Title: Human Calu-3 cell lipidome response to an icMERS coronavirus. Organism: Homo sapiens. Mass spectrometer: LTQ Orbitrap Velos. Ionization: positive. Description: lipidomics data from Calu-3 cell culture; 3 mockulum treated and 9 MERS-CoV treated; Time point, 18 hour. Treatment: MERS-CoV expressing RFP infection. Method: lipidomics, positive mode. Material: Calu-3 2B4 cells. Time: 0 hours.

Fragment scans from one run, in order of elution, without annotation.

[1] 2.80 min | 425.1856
361.3615 -> 3
367.2140 -> 100
369.2179 -> 4
379.3282 -> 5
380.2650 -> 7
381.4704 -> 3
389.3445 -> 4
407.2698 -> 23
408.3965 -> 13
416.7146 -> 8

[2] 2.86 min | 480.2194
217.9936 -> 9
263.0667 -> 100
433.2946 -> 10
434.4918 -> 31
435.2504 -> 63
448.4862 -> 4
462.4228 -> 13
463.3540 -> 8
471.7369 -> 15
472.3528 -> 7

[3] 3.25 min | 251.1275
123.0801 -> 4
128.9535 -> 12
149.0598 -> 39
193.0837 -> 7
205.1222 -> 60
233.1173 -> 100
251.1237 -> 56

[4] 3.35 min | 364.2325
108.9500 -> 24
115.0724 -> 45
148.9593 -> 20
202.9710 -> 23
290.2577 -> 36
301.1737 -> 46
306.1635 -> 27
307.1121 -> 30
346.1076 -> 100
347.1125 -> 22

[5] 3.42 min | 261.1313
145.0985 -> 26
148.1718 -> 15
200.9244 -> 16
205.1777 -> 17
217.2272 -> 36
225.1685 -> 21
229.0764 -> 100
230.1275 -> 38
243.2234 -> 86
244.2546 -> 30

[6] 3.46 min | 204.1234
117.1224 -> 3
121.0285 -> 4
144.1028 -> 5
145.0494 -> 18
149.0598 -> 48
162.0340 -> 7
164.9206 -> 5
177.0904 -> 3
204.1230 -> 100

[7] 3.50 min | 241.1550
97.0027 -> 6
133.0751 -> 7
135.0743 -> 16
141.0365 -> 7
163.1501 -> 14
195.0820 -> 11
196.1219 -> 80
205.1321 -> 10
210.1625 -> 7
223.2165 -> 100

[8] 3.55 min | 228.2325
88.0921 -> 45
140.1066 -> 29
168.1069 -> 41
174.0501 -> 19
175.1020 -> 37
183.1599 -> 30
193.1940 -> 23
210.0820 -> 100
211.1949 -> 81
212.1370 -> 35

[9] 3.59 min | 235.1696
113.0922 -> 11
121.0632 -> 8
128.0349 -> 10
177.1345 -> 10
179.0614 -> 88
180.1507 -> 27
187.7775 -> 8
190.1421 -> 10
217.2238 -> 100
218.1507 -> 10

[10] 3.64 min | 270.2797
130.0196 -> 3
136.1745 -> 3
211.9691 -> 4
224.9416 -> 8
228.1065 -> 4
239.1307 -> 5
252.2209 -> 14
253.2602 -> 17
254.0341 -> 5
270.2793 -> 100

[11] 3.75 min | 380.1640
100.0888 -> 7
159.9905 -> 96
205.0122 -> 6
232.1216 -> 8
251.0843 -> 5
335.1249 -> 100
348.2877 -> 7
362.2375 -> 7
363.1472 -> 8
371.2966 -> 10

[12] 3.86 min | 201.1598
57.9664 -> 8
74.0303 -> 100
102.0561 -> 13
123.0747 -> 13
138.1033 -> 69
156.0879 -> 37
168.0827 -> 27
171.1142 -> 7
173.1349 -> 13
184.1067 -> 15

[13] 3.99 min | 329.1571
123.0267 -> 14
136.9412 -> 19
181.0825 -> 11
182.9942 -> 19
195.0918 -> 18
197.0375 -> 52
250.9872 -> 12
253.0404 -> 19
255.1183 -> 100
312.2073 -> 15

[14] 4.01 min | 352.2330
96.9692 -> 28
101.0642 -> 27
113.0913 -> 24
123.0094 -> 16
125.1523 -> 17
131.0422 -> 27
278.2441 -> 21
280.2372 -> 16
289.0915 -> 100
334.3304 -> 80

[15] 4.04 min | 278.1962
129.1558 -> 22
215.0647 -> 100
222.2009 -> 6
237.2228 -> 5
243.3077 -> 20
246.1484 -> 9
259.0377 -> 6
260.1940 -> 11
261.2576 -> 41
262.1613 -> 6

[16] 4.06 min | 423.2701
318.3559 -> 12
335.3359 -> 13
347.2305 -> 11
365.1943 -> 39
379.0129 -> 18
405.3665 -> 100
406.2838 -> 10
407.3323 -> 18
414.3040 -> 17
423.2686 -> 24

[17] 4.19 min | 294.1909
99.0535 -> 11
101.0266 -> 41
120.9981 -> 10
123.0183 -> 32
181.1159 -> 51
220.2268 -> 23
231.1322 -> 69
237.1823 -> 16
276.2134 -> 100
277.2034 -> 40

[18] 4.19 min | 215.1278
111.8985 -> 35
123.1170 -> 100
127.0499 -> 30
174.1772 -> 31
184.9157 -> 31
187.0829 -> 31
187.1127 -> 61
205.7716 -> 34

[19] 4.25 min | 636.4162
349.2270 -> 9
441.3242 -> 6
449.2710 -> 6
516.2415 -> 9
531.8989 -> 6
538.1733 -> 7
551.2478 -> 7
601.1470 -> 7
619.5264 -> 100
628.2819 -> 19

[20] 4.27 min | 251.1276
123.0806 -> 6
149.0597 -> 37
167.1067 -> 6
193.0840 -> 9
205.1223 -> 71
209.1167 -> 4
233.1173 -> 100
241.9881 -> 6
251.1257 -> 52

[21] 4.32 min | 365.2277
137.0850 -> 25
181.1806 -> 24
277.1781 -> 23
305.1054 -> 21
307.1630 -> 36
319.3656 -> 45
320.2318 -> 21
321.2422 -> 25
347.3205 -> 100
348.2602 -> 46

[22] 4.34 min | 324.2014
173.9605 -> 46
183.0632 -> 56
193.0828 -> 100
232.1125 -> 57
238.7499 -> 49
272.0428 -> 64
298.9476 -> 48
316.2474 -> 51

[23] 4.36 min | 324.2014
179.1806 -> 26
193.1307 -> 72
195.1118 -> 24
207.1170 -> 25
237.1930 -> 26
251.1693 -> 53
265.1799 -> 37
267.1748 -> 45
306.2074 -> 100
307.2529 -> 92

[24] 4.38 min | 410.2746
97.0069 -> 52
99.0562 -> 19
100.9900 -> 21
123.1478 -> 34
131.0334 -> 21
141.0631 -> 28
347.2182 -> 20
351.3045 -> 23
365.2307 -> 18
392.3719 -> 100

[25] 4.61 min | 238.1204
98.0962 -> 17
156.1382 -> 100
180.0784 -> 26
238.1203 -> 54

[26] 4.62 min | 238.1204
98.0792 -> 3
156.0949 -> 100
157.1847 -> 4
180.0680 -> 30
220.1303 -> 11
221.1875 -> 5

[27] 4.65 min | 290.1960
111.0365 -> 11
113.0006 -> 17
127.0287 -> 29
171.0829 -> 15
181.1416 -> 10
227.0452 -> 63
231.1887 -> 13
245.1730 -> 28
272.2611 -> 48
273.1591 -> 100

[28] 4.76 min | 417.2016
195.1802 -> 22
197.1503 -> 35
211.1313 -> 14
255.0773 -> 24
297.1923 -> 24
329.2807 -> 100
369.2769 -> 20
399.3196 -> 40
400.2956 -> 36
409.3778 -> 23

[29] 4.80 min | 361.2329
129.1129 -> 20
136.9523 -> 21
152.0022 -> 22
188.0439 -> 17
195.1321 -> 19
213.1260 -> 21
269.1901 -> 31
287.2231 -> 19
343.2165 -> 100
344.2997 -> 24

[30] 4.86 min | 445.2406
180.9928 -> 27
195.0449 -> 64
239.1467 -> 18
253.1833 -> 56
255.1241 -> 12
311.2378 -> 35
313.2519 -> 30
371.2982 -> 64
385.3200 -> 40
429.1042 -> 100

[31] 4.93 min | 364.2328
95.0894 -> 18
111.0498 -> 16
113.0593 -> 39
125.0612 -> 19
137.0480 -> 14
290.3000 -> 43
301.2177 -> 20
320.3929 -> 31
346.2976 -> 100
347.2541 -> 53

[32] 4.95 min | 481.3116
157.0628 -> 24
181.1047 -> 17
369.2794 -> 20
387.2650 -> 60
405.3244 -> 100
423.3203 -> 56
436.2699 -> 17
463.2823 -> 94
464.1881 -> 45
472.6768 -> 48

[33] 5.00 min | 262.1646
113.8976 -> 55
164.9201 -> 100
186.8697 -> 53

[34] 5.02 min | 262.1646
149.0877 -> 8
164.8772 -> 16
205.2054 -> 8
217.2354 -> 15
221.1726 -> 9
231.2043 -> 10
234.0620 -> 23
244.2092 -> 28
245.1592 -> 100
246.0965 -> 11

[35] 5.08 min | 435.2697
321.0166 -> 29
323.0078 -> 79
325.1665 -> 26
372.2716 -> 18
375.1667 -> 19
377.2260 -> 37
390.4583 -> 27
392.1377 -> 16
417.3176 -> 100
418.3007 -> 35

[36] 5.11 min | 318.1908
97.0513 -> 11
113.0659 -> 17
127.0757 -> 11
157.1628 -> 14
169.1393 -> 10
215.1747 -> 17
255.2576 -> 33
273.2732 -> 17
300.2105 -> 34
301.1348 -> 100

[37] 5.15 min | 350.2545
142.9781 -> 18
249.1177 -> 25
287.1416 -> 19
292.2821 -> 70
293.1986 -> 33
295.1131 -> 24
304.2264 -> 23
307.1756 -> 27
332.2463 -> 100
333.2907 -> 30

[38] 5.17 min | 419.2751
127.1132 -> 15
267.1576 -> 14
271.1238 -> 12
275.1406 -> 29
313.2529 -> 11
345.3180 -> 27
356.2271 -> 12
359.3662 -> 24
374.3808 -> 100
401.1909 -> 56

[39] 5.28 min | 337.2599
279.2181 -> 4
292.2040 -> 100
293.0774 -> 3
319.2993 -> 14
320.3058 -> 7

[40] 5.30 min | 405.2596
254.2012 -> 4
304.2244 -> 14
342.2717 -> 7
359.2993 -> 10
360.1817 -> 100
387.3663 -> 9
388.4061 -> 4

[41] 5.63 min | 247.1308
124.1307 -> 19
125.1148 -> 21
149.0843 -> 53
163.1530 -> 16
189.1689 -> 28
191.2137 -> 24
201.1546 -> 16
205.2162 -> 15
219.2218 -> 31
229.1709 -> 100

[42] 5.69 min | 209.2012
87.0821 -> 7
113.0741 -> 6
123.0077 -> 63
135.0898 -> 10
149.0342 -> 46
163.1570 -> 13
165.1017 -> 6
173.1226 -> 8
181.1966 -> 8
191.1380 -> 100

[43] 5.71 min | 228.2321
109.0982 -> 5
175.1106 -> 34
193.1087 -> 65
210.1037 -> 23
211.0872 -> 100
228.2315 -> 12

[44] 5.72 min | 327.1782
98.9839 -> 61
123.0413 -> 8
137.0572 -> 7
174.9925 -> 28
177.0883 -> 11
195.0986 -> 7
221.1143 -> 6
253.1410 -> 36
267.1203 -> 7
327.1780 -> 100

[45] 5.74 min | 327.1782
123.0054 -> 10
177.1238 -> 21
195.0848 -> 25
235.1668 -> 11
239.2441 -> 11
251.0157 -> 100
253.2010 -> 22
267.2940 -> 24
295.2094 -> 11
309.2673 -> 37

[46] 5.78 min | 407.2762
292.2990 -> 89
304.2234 -> 25
305.2138 -> 86
332.2600 -> 26
347.3599 -> 17
360.3145 -> 13
362.3088 -> 100
372.3576 -> 19
389.2466 -> 58
390.3436 -> 44

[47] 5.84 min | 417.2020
122.9810 -> 22
269.1571 -> 18
329.2174 -> 16
332.2972 -> 25
359.1899 -> 30
372.3406 -> 29
389.3584 -> 32
399.2997 -> 100
400.2585 -> 65
409.3275 -> 32

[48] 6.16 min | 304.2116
104.9208 -> 55
164.9215 -> 100
211.1328 -> 83
272.3160 -> 49

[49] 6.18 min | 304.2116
203.1617 -> 20
211.1036 -> 100
219.1538 -> 34
237.1882 -> 27
251.2527 -> 37
258.2708 -> 23
261.1037 -> 35
269.2298 -> 33
286.2908 -> 61
287.1782 -> 95

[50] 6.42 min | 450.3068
362.2103 -> 10
363.2663 -> 19
387.2615 -> 27
390.3410 -> 13
392.3348 -> 73
393.2113 -> 32
394.1878 -> 100
405.2410 -> 14
432.3478 -> 50
433.3219 -> 37

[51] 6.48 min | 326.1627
219.0506 -> 54
243.2480 -> 26
250.9547 -> 100
252.1392 -> 14
266.2483 -> 16
267.1694 -> 21
298.3312 -> 33
308.3391 -> 65
309.1917 -> 30
311.2924 -> 15

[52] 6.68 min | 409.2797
292.2431 -> 25
293.2168 -> 100
333.3224 -> 23
349.2703 -> 9
361.3222 -> 10
362.3230 -> 7
363.2794 -> 4
364.3018 -> 10
391.2925 -> 22
392.3425 -> 28

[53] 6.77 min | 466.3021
335.1244 -> 9
381.0522 -> 26
403.3290 -> 20
406.2674 -> 19
408.3042 -> 32
421.3972 -> 28
422.2511 -> 11
423.0173 -> 15
448.3738 -> 100
449.2603 -> 30

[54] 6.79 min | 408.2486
292.1964 -> 100
293.0598 -> 4
306.2506 -> 4
332.2757 -> 24
360.3809 -> 12
361.2390 -> 6
363.3764 -> 8
373.4083 -> 6
390.3476 -> 9
391.2924 -> 22

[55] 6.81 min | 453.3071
210.1973 -> 3
371.2368 -> 4
372.3340 -> 9
390.3162 -> 23
393.2804 -> 3
408.2759 -> 100
409.4504 -> 3
435.3708 -> 19
436.3439 -> 6

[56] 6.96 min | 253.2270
148.9969 -> 12
175.1155 -> 8
193.1219 -> 14
196.9922 -> 13
207.1557 -> 12
210.9390 -> 11
217.1555 -> 27
219.0853 -> 10
225.1087 -> 14
235.1302 -> 100

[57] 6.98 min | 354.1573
103.0665 -> 100
175.1416 -> 34
252.2635 -> 11
269.0452 -> 13
280.3487 -> 13
294.3040 -> 14
309.2462 -> 12
319.2494 -> 9
336.2521 -> 66
337.2796 -> 43

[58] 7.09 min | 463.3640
376.2761 -> 100
405.2782 -> 4
445.2575 -> 12
446.1807 -> 13

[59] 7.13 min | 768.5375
90.9246 -> 25
166.9438 -> 32
268.2115 -> 29
465.2326 -> 100
475.5324 -> 31
485.2031 -> 50
507.2915 -> 24
661.3975 -> 30
671.6194 -> 37

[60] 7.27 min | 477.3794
102.0293 -> 100
376.3178 -> 56
377.3499 -> 21
378.3958 -> 23
419.3874 -> 3
432.3599 -> 6
459.3456 -> 10
460.3905 -> 4

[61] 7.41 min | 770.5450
207.9944 -> 7
394.3307 -> 18
465.3835 -> 10
466.3035 -> 13
485.2931 -> 10
708.6417 -> 10
710.3998 -> 10
752.9664 -> 15
753.5843 -> 10
770.5533 -> 100

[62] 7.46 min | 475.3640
100.1119 -> 53
376.2595 -> 100
475.3636 -> 13

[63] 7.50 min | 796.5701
361.2266 -> 59
398.4294 -> 100
399.3036 -> 54
465.3585 -> 40
513.3131 -> 48
589.7300 -> 41
644.9135 -> 49
737.7236 -> 39
751.7120 -> 36
778.7753 -> 74

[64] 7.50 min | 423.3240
377.2630 -> 18
378.2652 -> 100
423.3231 -> 5

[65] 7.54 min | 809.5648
207.9587 -> 58
505.6024 -> 39
603.7386 -> 100
643.6613 -> 54
712.8871 -> 55
747.4555 -> 48
777.5853 -> 64
787.4733 -> 39
792.6414 -> 62
809.5767 -> 90

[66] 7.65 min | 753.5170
224.8637 -> 5
260.7078 -> 5
376.2592 -> 64
377.2621 -> 100
378.2655 -> 51
442.1871 -> 5
501.1878 -> 5
531.4796 -> 5
556.7806 -> 5
730.2195 -> 6

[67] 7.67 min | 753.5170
376.2388 -> 59
377.2501 -> 100
378.2691 -> 50

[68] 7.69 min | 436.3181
306.2787 -> 7
322.0941 -> 7
322.9843 -> 11
326.0447 -> 10
376.4492 -> 43
377.2960 -> 100
378.4426 -> 50
401.2911 -> 8
418.2606 -> 48
419.2250 -> 17

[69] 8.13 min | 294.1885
195.1825 -> 8
195.9965 -> 6
209.1974 -> 34
210.0776 -> 100
211.0937 -> 45
220.2697 -> 10
238.1261 -> 7
248.1093 -> 5
276.2214 -> 94
277.2955 -> 38

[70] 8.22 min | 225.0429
100.1065 -> 36
123.0375 -> 10
155.1093 -> 10
167.0206 -> 24
179.2225 -> 16
183.1266 -> 13
197.2160 -> 12
207.1990 -> 100
209.1117 -> 16
210.9928 -> 8

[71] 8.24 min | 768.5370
376.3977 -> 37
393.3201 -> 72
395.7869 -> 18
465.3458 -> 53
497.5129 -> 46
605.2650 -> 35
629.9553 -> 29
670.6074 -> 100
723.5457 -> 27
751.7468 -> 46

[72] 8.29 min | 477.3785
102.0225 -> 100
376.3066 -> 48
377.2890 -> 15
378.3540 -> 30
459.0492 -> 3
460.4343 -> 4

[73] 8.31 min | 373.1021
228.9283 -> 19
269.2741 -> 16
310.2346 -> 29
313.1558 -> 26
315.0925 -> 17
328.9994 -> 23
345.3648 -> 27
355.0367 -> 80
356.1212 -> 100
357.1031 -> 75

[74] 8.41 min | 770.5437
457.2288 -> 7
466.4262 -> 12
487.0280 -> 7
700.8042 -> 20
726.1716 -> 11
734.3420 -> 9
735.5984 -> 6
742.5330 -> 11
753.4095 -> 21
770.5511 -> 100

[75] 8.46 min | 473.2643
297.2078 -> 28
374.3771 -> 62
388.0793 -> 88
413.2742 -> 35
417.2871 -> 66
428.3004 -> 46
429.2521 -> 30
431.0687 -> 36
455.3653 -> 100
456.2980 -> 94

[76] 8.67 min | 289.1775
106.0959 -> 52
107.1359 -> 16
149.0783 -> 18
167.1729 -> 21
204.9943 -> 15
231.1943 -> 15
233.1532 -> 18
245.1812 -> 15
271.2408 -> 100
272.2217 -> 14

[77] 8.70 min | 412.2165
328.1613 -> 1
394.2076 -> 1
412.2181 -> 100

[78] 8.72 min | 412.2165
311.2541 -> 11
326.9808 -> 18
329.2177 -> 48
338.2236 -> 31
349.0966 -> 18
352.1341 -> 19
354.2896 -> 10
367.1757 -> 24
394.3113 -> 100
395.2402 -> 94

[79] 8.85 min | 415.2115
91.1081 -> 3
118.9879 -> 100
126.9462 -> 6
132.9729 -> 7
247.1488 -> 6
277.1483 -> 7
279.1660 -> 6
295.1310 -> 21
397.2346 -> 9

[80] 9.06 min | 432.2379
319.9145 -> 11
320.9275 -> 80
321.8187 -> 14
322.9433 -> 62
344.0610 -> 10
347.0110 -> 16
387.2513 -> 28
388.8815 -> 11
414.1084 -> 31
415.2632 -> 100

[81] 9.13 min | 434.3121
321.0868 -> 25
322.9417 -> 100
323.8899 -> 30
324.9993 -> 27
348.9799 -> 20
376.2965 -> 62
389.3817 -> 28
390.3972 -> 75
416.2831 -> 86
417.3485 -> 46

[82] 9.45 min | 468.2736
328.9479 -> 23
337.1741 -> 19
382.9099 -> 20
410.4341 -> 42
423.2887 -> 27
425.3315 -> 30
433.2162 -> 19
450.3855 -> 63
451.4361 -> 100
459.2125 -> 20

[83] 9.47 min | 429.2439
318.9820 -> 19
341.1036 -> 16
342.1018 -> 3
359.0617 -> 3
369.4131 -> 4
371.2354 -> 6
411.2109 -> 8
412.3195 -> 100

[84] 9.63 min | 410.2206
99.0491 -> 3
128.9537 -> 13
193.7660 -> 3
261.9707 -> 4
326.1616 -> 11
327.1475 -> 6
336.1483 -> 6
368.2945 -> 4
387.7093 -> 4
410.2214 -> 100

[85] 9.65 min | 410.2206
124.0202 -> 18
334.2613 -> 33
346.1087 -> 15
365.4049 -> 19
368.4534 -> 17
375.3538 -> 26
383.0480 -> 16
391.4794 -> 18
392.3389 -> 100
393.2775 -> 78

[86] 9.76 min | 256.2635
161.1366 -> 4
181.9200 -> 3
183.1386 -> 6
196.2348 -> 6
214.1539 -> 4
215.2195 -> 5
228.2498 -> 14
238.2079 -> 20
239.2514 -> 22
256.2654 -> 100

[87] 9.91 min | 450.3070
347.1483 -> 7
365.2449 -> 6
378.1036 -> 4
390.4031 -> 6
392.3297 -> 100
405.3332 -> 6
406.1824 -> 6
432.3348 -> 18
433.3081 -> 19
450.3051 -> 19

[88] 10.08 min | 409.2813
140.0991 -> 14
223.1076 -> 10
336.3922 -> 9
349.0674 -> 33
350.2479 -> 9
352.3060 -> 10
363.3054 -> 9
374.3047 -> 15
391.3082 -> 100
392.2858 -> 66

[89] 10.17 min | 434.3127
320.9827 -> 59
322.9576 -> 100
325.0012 -> 34
332.3508 -> 32
350.2824 -> 95
376.3441 -> 38
389.3484 -> 46
391.1870 -> 40
416.3513 -> 85
417.3694 -> 66

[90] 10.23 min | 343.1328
104.9587 -> 51
171.1235 -> 3
221.0703 -> 58
223.0215 -> 100
243.1270 -> 6
283.2541 -> 12
298.2475 -> 5
325.2558 -> 21
326.2263 -> 6

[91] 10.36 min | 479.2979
388.4471 -> 6
392.2594 -> 100
402.0396 -> 8
417.3811 -> 6
419.3501 -> 12
421.1680 -> 11
434.3932 -> 27
457.7679 -> 7
461.3531 -> 41
462.3840 -> 18

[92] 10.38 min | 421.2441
319.1999 -> 76
337.2014 -> 13
375.3059 -> 7
376.3109 -> 100

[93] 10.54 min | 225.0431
105.0368 -> 9
123.0860 -> 18
137.0949 -> 14
151.1678 -> 11
165.2019 -> 8
179.1674 -> 9
189.1503 -> 21
197.2256 -> 9
207.1502 -> 100
209.0914 -> 20

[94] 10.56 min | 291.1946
128.9537 -> 6
137.0192 -> 3
144.9272 -> 4
149.0598 -> 5
206.9776 -> 3
207.1366 -> 11
217.1174 -> 14
235.1338 -> 3
273.1854 -> 6
291.1935 -> 100

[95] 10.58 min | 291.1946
149.1692 -> 15
151.1490 -> 17
207.0330 -> 18
217.1158 -> 34
233.0261 -> 15
249.0738 -> 19
255.1859 -> 15
263.2135 -> 21
273.2439 -> 100
274.2211 -> 25

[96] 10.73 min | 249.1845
108.9794 -> 10
161.2110 -> 16
163.1425 -> 10
175.1916 -> 22
193.0378 -> 31
203.1331 -> 20
207.1213 -> 23
231.1764 -> 100
232.2127 -> 11
249.1816 -> 23

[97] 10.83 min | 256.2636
132.9612 -> 8
182.1748 -> 7
196.1618 -> 9
202.2003 -> 9
215.1812 -> 12
220.1597 -> 100
221.2018 -> 10
229.2200 -> 11
238.1692 -> 42
239.1483 -> 33

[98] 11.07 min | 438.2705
392.3492 -> 4
393.2805 -> 44
420.3495 -> 10
421.2394 -> 100

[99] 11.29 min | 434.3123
321.0291 -> 50
322.0208 -> 15
322.9438 -> 100
324.9391 -> 21
371.2916 -> 21
376.4186 -> 45
399.1303 -> 16
402.7690 -> 16
416.2473 -> 30
417.4064 -> 29

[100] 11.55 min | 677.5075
426.2533 -> 6
474.4847 -> 19
531.5803 -> 5
538.4047 -> 100
539.5388 -> 6
565.4202 -> 53
572.3870 -> 23
630.6672 -> 11
643.5814 -> 18
645.5433 -> 17
